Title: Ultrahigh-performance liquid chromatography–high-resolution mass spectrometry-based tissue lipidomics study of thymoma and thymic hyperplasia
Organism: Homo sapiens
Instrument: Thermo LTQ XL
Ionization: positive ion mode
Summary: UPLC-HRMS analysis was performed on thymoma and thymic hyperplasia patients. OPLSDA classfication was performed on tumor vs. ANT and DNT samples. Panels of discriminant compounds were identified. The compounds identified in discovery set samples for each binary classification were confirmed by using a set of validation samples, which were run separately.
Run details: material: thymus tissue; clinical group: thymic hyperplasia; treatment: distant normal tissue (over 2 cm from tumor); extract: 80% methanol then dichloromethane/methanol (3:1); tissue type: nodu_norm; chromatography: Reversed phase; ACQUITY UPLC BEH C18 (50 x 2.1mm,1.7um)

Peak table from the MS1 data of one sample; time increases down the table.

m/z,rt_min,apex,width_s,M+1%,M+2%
430.381,7.49,3.7e3,8,-,-
858.544,7.49,2.9e3,12,-,-
185.646,7.49,2.8e3,12,-,-
390.763,7.49,2.7e3,8,-,-
429.367,7.49,2.6e3,13,-,-
764.555,7.50,7.2e3,12,40,-
429.372,7.50,5.9e3,7,-,-
213.005,7.50,3.8e3,11,-,-
966.089,7.50,3.1e3,5,-,-
128.070,7.50,2.9e3,12,-,-
133.105,7.50,2.9e3,19,-,-
719.577,7.52,2.8e3,11,-,-
742.642,7.54,5.4e3,9,-,-
284.295,7.54,3.0e3,79,-,-
516.425,7.54,2.8e3,61,-,-
742.551,7.55,1.9e4,9,-,-
768.626,7.55,3.3e3,9,-,-
209.097,7.55,2.9e3,64,-,-
758.536,7.55,2.8e3,6,-,-
780.633,7.57,5.1e3,15,-,-
200.162,7.59,7.5e3,10,-,-
748.539,7.59,4.5e3,8,-,-
567.581,7.59,3.4e3,10,-,-
428.384,7.59,3.3e3,32,-,-
284.332,7.59,2.9e3,55,-,-
178.159,7.59,2.8e3,27,-,-
522.523,7.60,2.4e4,8,19,-
724.556,7.60,6.2e3,11,-,-
724.497,7.60,6.0e3,12,-,-
444.398,7.60,3.7e3,21,-,-
338.319,7.60,3.5e3,23,-,-
790.670,7.60,3.0e3,15,-,-
928.468,7.60,2.7e3,11,-,-
595.586,7.60,2.6e3,11,-,-
767.685,7.62,1.4e4,12,57,16
520.580,7.62,9.6e3,29,-,-
160.181,7.62,2.9e3,30,-,-
385.363,7.62,2.6e3,16,-,-
771.597,7.64,5.3e3,17,-,-
442.399,7.64,4.4e3,45,-,-
